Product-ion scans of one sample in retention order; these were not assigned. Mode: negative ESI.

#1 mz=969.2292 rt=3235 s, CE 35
291.0815/0.119, 367.0497/0.209, 607.4302/0.124, 631.2590/0.232, 702.9017/0.188, 735.4420/0.179, 777.5518/0.173, 795.5302/0.341, 801.3304/0.170, 807.9286/0.300, 815.0777/0.134, 867.4387/0.208, 881.1143/0.735, 908.2001/0.146, 925.0314/1.000, 950.5090/0.241, 951.4023/0.190, 954.9941/0.380

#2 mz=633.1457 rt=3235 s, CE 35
284.0974/0.224, 299.1011/1.000, 341.1743/0.045, 503.0809/0.061, 547.3106/0.056, 575.3380/0.147, 591.4265/0.043, 593.1752/0.229, 616.2690/0.051, 617.2594/0.065

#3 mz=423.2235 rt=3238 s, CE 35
161.0791/0.096, 291.1872/1.000

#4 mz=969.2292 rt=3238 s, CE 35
291.0184/0.245, 357.1098/0.151, 429.2856/0.150, 564.1276/0.124, 625.2750/0.134, 631.5385/0.943, 658.7350/0.223, 703.3289/0.141, 709.5912/0.135, 777.4788/0.163, 853.5366/0.289, 881.1232/0.839, 920.1950/0.141, 923.1425/0.155, 924.9232/1.000, 925.6516/0.433, 950.5107/0.301, 951.7352/0.247

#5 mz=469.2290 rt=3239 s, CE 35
325.2057/0.063, 423.2701/1.000

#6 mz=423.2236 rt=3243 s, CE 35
161.0245/0.092, 291.1626/1.000

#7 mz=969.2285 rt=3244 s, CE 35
291.1946/0.631, 367.2779/0.249, 447.1478/1.000, 458.8690/0.283, 593.2086/0.257, 631.7214/0.562, 741.0734/0.303, 777.5359/0.234, 805.4818/0.223, 847.0882/0.251, 874.0329/0.267, 881.0065/0.733, 906.8164/0.313, 918.5931/0.226, 924.6504/0.277, 934.5228/0.472, 937.5389/0.284, 950.8279/0.535

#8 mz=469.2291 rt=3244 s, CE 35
325.1573/0.121, 363.0758/0.052, 423.2815/1.000, 451.2607/0.093

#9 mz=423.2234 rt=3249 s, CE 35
161.0442/0.127, 291.1768/1.000

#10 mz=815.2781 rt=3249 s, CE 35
283.1838/0.040, 343.2337/0.158, 507.2070/1.000, 545.1281/0.076, 549.2038/0.507, 573.2438/0.052, 587.2675/0.261, 591.2659/0.156, 605.2266/0.041, 633.1815/0.078, 651.1582/0.072

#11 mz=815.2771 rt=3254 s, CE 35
343.1656/0.141, 507.3125/1.000, 545.2161/0.070, 549.2883/0.475, 573.1677/0.048, 587.2015/0.152, 591.2151/0.153, 633.2015/0.073, 651.1907/0.081, 771.3176/0.040

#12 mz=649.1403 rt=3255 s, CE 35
313.1554/0.152, 473.3694/0.091, 481.2251/0.158, 499.0322/0.212, 587.5109/0.065, 588.3075/0.180, 589.2452/0.157, 604.5999/0.056, 605.2757/1.000, 606.2092/0.090, 607.2448/0.076, 626.7731/0.040, 630.3707/0.090, 631.3154/0.110

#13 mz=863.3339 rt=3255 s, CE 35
269.1499/0.394, 317.3494/0.070, 545.2271/1.000, 563.2651/0.533, 593.4794/0.173, 803.3064/0.370, 845.2608/0.478

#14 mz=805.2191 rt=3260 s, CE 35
761.2509/1.000

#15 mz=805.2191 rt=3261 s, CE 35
269.1250/0.041, 587.2325/0.062, 588.2500/0.050, 630.4656/0.044, 745.1477/0.043, 761.2336/0.586, 762.2914/1.000, 783.5677/0.046, 787.4224/0.086, 788.1810/0.066

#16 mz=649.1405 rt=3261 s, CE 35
313.1624/0.222, 315.2651/0.074, 473.4692/0.117, 481.1700/0.815, 499.1880/1.000, 563.3283/0.046, 587.1815/0.069, 588.3757/0.137, 589.3502/0.218, 599.3074/0.045, 603.2665/0.077, 604.4330/0.116, 605.3272/0.596, 607.2050/0.237, 613.2607/0.120, 627.3161/0.074, 630.6831/0.152, 631.4102/0.320

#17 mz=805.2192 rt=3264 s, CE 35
761.2034/1.000

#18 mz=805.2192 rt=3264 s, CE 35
545.6046/0.046, 605.4633/0.045, 761.4144/0.290, 762.1835/1.000, 788.3120/0.047

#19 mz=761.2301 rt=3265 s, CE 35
269.0213/0.062, 587.1779/1.000, 605.1856/0.387

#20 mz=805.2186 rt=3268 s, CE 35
761.2215/1.000

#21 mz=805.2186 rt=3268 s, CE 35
761.2249/1.000

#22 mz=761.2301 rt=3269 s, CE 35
269.0788/0.057, 587.1862/1.000, 605.1728/0.373

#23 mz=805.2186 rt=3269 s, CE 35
661.2766/0.059, 759.2612/0.067, 761.3305/0.052, 762.4188/0.079, 763.3041/1.000, 789.2849/0.109

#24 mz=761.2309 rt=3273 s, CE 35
269.1229/0.063, 587.1917/1.000, 605.2556/0.382

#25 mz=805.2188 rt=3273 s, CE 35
661.3378/0.057, 759.3782/0.069, 762.4388/0.247, 763.3253/1.000, 777.2560/0.040, 789.3160/0.085

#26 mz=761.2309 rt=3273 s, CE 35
269.0306/0.082, 587.2128/0.882, 588.2209/1.000, 605.1759/0.348, 606.2851/0.400

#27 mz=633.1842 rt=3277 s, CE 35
545.2440/1.000, 563.1810/0.051

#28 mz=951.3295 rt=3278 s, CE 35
284.1522/0.058, 299.1704/0.129, 355.2071/0.083, 397.2091/0.221, 427.0898/0.088, 433.2318/1.000, 588.1772/0.060, 589.2460/0.079, 891.7078/0.061, 907.0971/0.056, 933.3310/0.112

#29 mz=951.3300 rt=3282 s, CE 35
284.1339/0.059, 295.0475/0.041, 299.0819/0.120, 354.9734/0.121, 397.2484/0.148, 427.3350/0.046, 433.2059/1.000, 907.2380/0.042

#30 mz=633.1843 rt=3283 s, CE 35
545.1724/1.000, 563.1924/0.054

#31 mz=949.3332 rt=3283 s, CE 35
436.4595/0.048, 545.3922/0.071, 563.4939/0.048, 587.2619/1.000, 605.2756/0.630, 773.4058/0.062, 785.1741/0.048, 801.2747/0.042, 889.4637/0.451, 902.9240/0.044, 905.2038/0.131, 931.2689/0.636, 934.3347/0.058

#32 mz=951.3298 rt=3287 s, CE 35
299.2343/0.086, 355.1812/0.138, 397.2691/0.129, 433.2728/1.000, 775.2712/0.064

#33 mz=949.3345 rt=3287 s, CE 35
299.3294/0.094, 301.2463/0.149, 587.2823/1.000, 605.2190/0.576, 654.4867/0.057, 709.2188/0.121, 743.0898/0.060, 757.3192/0.109, 760.9929/0.155, 773.4327/0.086, 784.9832/0.053, 797.3420/0.042, 805.4540/0.086, 843.6002/0.067, 889.2973/0.240, 905.3011/0.454, 924.5646/0.045, 931.3417/0.709

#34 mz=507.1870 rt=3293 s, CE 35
155.1240/0.222, 163.0299/0.808, 181.0975/0.055, 199.1414/1.000, 213.1706/0.063, 241.0990/0.392, 253.1320/0.095, 255.1486/0.047, 283.2141/0.446, 295.2269/0.042, 343.1019/0.738, 462.2734/0.053

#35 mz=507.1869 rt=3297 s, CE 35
155.1584/0.144, 163.0796/0.834, 181.1812/0.042, 199.0948/1.000, 213.1893/0.059, 241.1498/0.420, 253.1396/0.138, 255.1341/0.042, 283.1389/0.524, 343.1572/0.800

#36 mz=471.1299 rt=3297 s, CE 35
144.9647/0.040, 162.9769/0.543, 307.1315/1.000, 427.1568/0.612

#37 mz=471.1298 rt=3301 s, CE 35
145.0581/0.043, 162.9901/0.560, 307.1210/1.000, 325.2541/0.042, 427.2103/0.490

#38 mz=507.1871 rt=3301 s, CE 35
155.1381/0.181, 162.9699/0.778, 199.0699/1.000, 213.1890/0.054, 241.2024/0.435, 253.1348/0.104, 255.2071/0.061, 283.1171/0.547, 343.1317/0.889

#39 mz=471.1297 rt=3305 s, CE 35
145.0081/0.057, 163.0760/0.553, 307.1462/1.000, 325.1666/0.061, 427.1999/0.565

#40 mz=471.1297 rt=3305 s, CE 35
145.0245/0.045, 163.0268/0.637, 164.1266/0.151, 307.0933/1.000, 308.0946/0.404, 427.2058/0.453, 428.1473/0.361

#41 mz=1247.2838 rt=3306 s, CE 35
373.3358/0.066, 750.3516/0.042, 757.8633/0.065, 908.6582/0.086, 952.9918/0.150, 974.4132/0.181, 1161.2845/0.376, 1198.4281/0.076, 1203.0723/1.000, 1203.7478/0.187, 1211.2950/0.076, 1217.5173/0.099, 1228.3103/0.041, 1229.3894/0.155

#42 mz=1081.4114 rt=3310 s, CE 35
463.4238/0.128, 493.3356/0.070, 535.5676/0.173, 563.3242/0.437, 587.1620/0.239, 588.1137/0.143, 603.3002/0.087, 605.2080/0.499, 742.7081/0.249, 892.7749/0.194, 904.7483/0.338, 905.4653/0.878, 1036.5486/0.098, 1037.7023/1.000, 1039.8149/0.087

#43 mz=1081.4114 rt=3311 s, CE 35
515.2072/0.188, 545.1307/0.516, 563.1969/0.292, 588.2032/0.323, 604.2881/0.143, 668.4006/0.204, 853.5018/0.197, 886.3831/0.176, 903.9709/0.156, 905.5702/1.000, 906.5905/0.824, 920.3113/0.237, 995.7485/0.130, 1037.8369/0.583, 1038.4733/0.953, 1050.5730/0.260, 1062.9336/0.236, 1063.7098/0.406

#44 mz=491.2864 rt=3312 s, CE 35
287.3130/0.040, 431.3415/0.895, 449.3457/1.000

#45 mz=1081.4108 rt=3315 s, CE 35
449.4284/0.140, 517.5958/0.121, 545.3196/0.102, 563.2642/0.724, 574.4504/0.059, 587.1145/0.102, 622.9410/0.115, 883.3218/0.087, 903.3510/0.179, 904.6914/0.233, 905.7225/0.502, 917.1251/0.175, 1019.7756/0.163, 1021.2607/0.203, 1036.5171/0.165, 1037.3958/1.000, 1063.5527/0.255, 1064.7213/0.136

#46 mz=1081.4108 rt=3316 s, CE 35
546.4069/0.134, 563.4030/1.000, 564.4092/0.291, 587.2438/0.264, 858.3356/0.156, 884.2233/0.250, 902.0211/0.201, 905.2916/0.744, 906.4138/0.233, 974.4871/0.335, 996.1685/0.212, 1019.7136/0.307, 1021.8223/0.174, 1037.6892/0.494, 1038.3435/0.912, 1050.4929/0.128, 1063.5490/0.339, 1064.5665/0.326

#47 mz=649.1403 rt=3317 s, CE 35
313.2469/0.075, 473.4140/0.087, 588.4496/0.080, 602.2720/0.058, 605.1013/1.000, 630.5441/0.041, 631.3825/0.073

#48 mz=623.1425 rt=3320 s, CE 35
284.1320/0.118, 285.1574/0.474, 299.1348/0.663, 300.1165/0.068, 315.1095/0.367, 323.1621/1.000, 373.0864/0.060, 399.2173/0.087, 417.1523/0.190, 447.2127/0.067, 461.0928/0.117, 579.2577/0.378, 605.1457/0.232

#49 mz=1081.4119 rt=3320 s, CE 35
431.2484/0.083, 433.2460/0.118, 449.4018/0.059, 516.3477/0.044, 517.3490/0.074, 563.3310/1.000, 631.1847/0.202, 671.3842/0.063, 681.6538/0.052, 781.3782/0.123, 905.5438/0.209, 991.0366/0.099, 995.0325/0.054, 1036.4250/0.119, 1037.4766/0.906, 1051.2550/0.096, 1062.4310/0.059, 1063.6025/0.097

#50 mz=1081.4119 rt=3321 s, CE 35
382.0559/0.266, 492.0891/0.142, 535.3515/0.209, 563.0387/1.000, 564.0126/0.354, 589.4615/0.147, 594.4310/0.130, 631.1268/0.517, 759.9230/0.160, 905.1497/0.160, 906.5007/0.458, 919.4353/0.166, 976.4301/0.118, 1014.5370/0.207, 1022.3977/0.148, 1038.3613/0.749, 1063.2069/0.124, 1064.4431/0.534

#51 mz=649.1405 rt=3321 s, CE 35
313.1672/0.063, 605.1947/1.000, 630.3528/0.088, 631.1831/0.121

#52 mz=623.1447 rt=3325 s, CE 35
284.0849/0.082, 285.0819/0.431, 299.1624/0.517, 300.1180/0.076, 315.1902/0.290, 323.2164/1.000, 373.2460/0.097, 399.2319/0.135, 417.2715/0.348, 447.1940/0.071, 461.2021/0.071, 477.1967/0.040, 579.2171/0.836, 604.7171/0.050, 605.3416/0.407

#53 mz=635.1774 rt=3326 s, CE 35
211.1311/0.060, 265.0930/0.119, 284.1997/0.055, 299.0838/0.186, 309.1813/0.063, 325.0880/0.180, 327.1676/1.000, 471.1702/0.051, 575.2154/0.050, 591.2390/0.066, 593.1827/0.085, 617.1985/0.041

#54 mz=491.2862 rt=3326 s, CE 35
287.2977/0.044, 431.3525/0.786, 449.3549/1.000

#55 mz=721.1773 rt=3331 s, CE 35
546.1945/0.090, 677.1411/1.000

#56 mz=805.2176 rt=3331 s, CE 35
761.2383/1.000, 787.1459/0.047

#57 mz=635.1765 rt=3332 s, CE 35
211.1240/0.085, 239.2255/0.076, 265.1125/0.163, 284.1105/0.112, 299.1914/0.433, 309.1631/0.075, 325.0725/0.210, 327.1909/1.000, 367.2205/0.060, 471.2452/0.056, 566.4655/0.133, 567.4822/0.047, 575.2544/0.103, 591.1049/0.092, 593.1940/0.132, 596.3487/0.077, 617.2851/0.060

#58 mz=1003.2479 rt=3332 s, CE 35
397.3181/0.083, 545.1427/0.208, 551.1638/0.092, 579.1075/0.099, 605.1522/0.133, 711.2407/0.087, 735.6094/0.082, 760.9213/0.133, 827.5966/0.121, 859.2278/0.083, 868.9584/0.141, 874.4758/0.092, 914.8593/0.355, 917.3507/0.108, 955.4834/0.152, 957.3682/0.087, 959.1984/1.000, 984.3760/0.241

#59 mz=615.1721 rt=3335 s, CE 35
307.1506/0.123, 349.1927/0.056, 425.1584/0.275, 427.1502/1.000, 451.2880/0.061, 469.1684/0.959, 471.1291/0.378, 509.3021/0.358, 513.0390/0.059, 553.1639/0.045, 571.1337/0.194

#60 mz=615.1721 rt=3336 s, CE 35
307.2252/0.086, 308.2607/0.078, 349.2169/0.052, 350.2131/0.041, 425.1729/0.140, 426.1195/0.227, 427.2618/0.594, 428.2990/0.926, 469.2001/0.417, 470.2229/1.000, 471.2566/0.231, 472.1402/0.364, 509.2012/0.095, 510.2492/0.416, 514.1093/0.070, 554.2089/0.067, 571.0777/0.043, 572.0833/0.188

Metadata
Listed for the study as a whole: Petroselinum crispum, blank sample
MS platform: LTQ-FT (Thermo Fisher Scientific)
Sample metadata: cultivar: Paramount; organism: Petroselinum crispum; treatment: greenhouse grown, 34S labeled
Dataset: LC-MS analysis of parsley
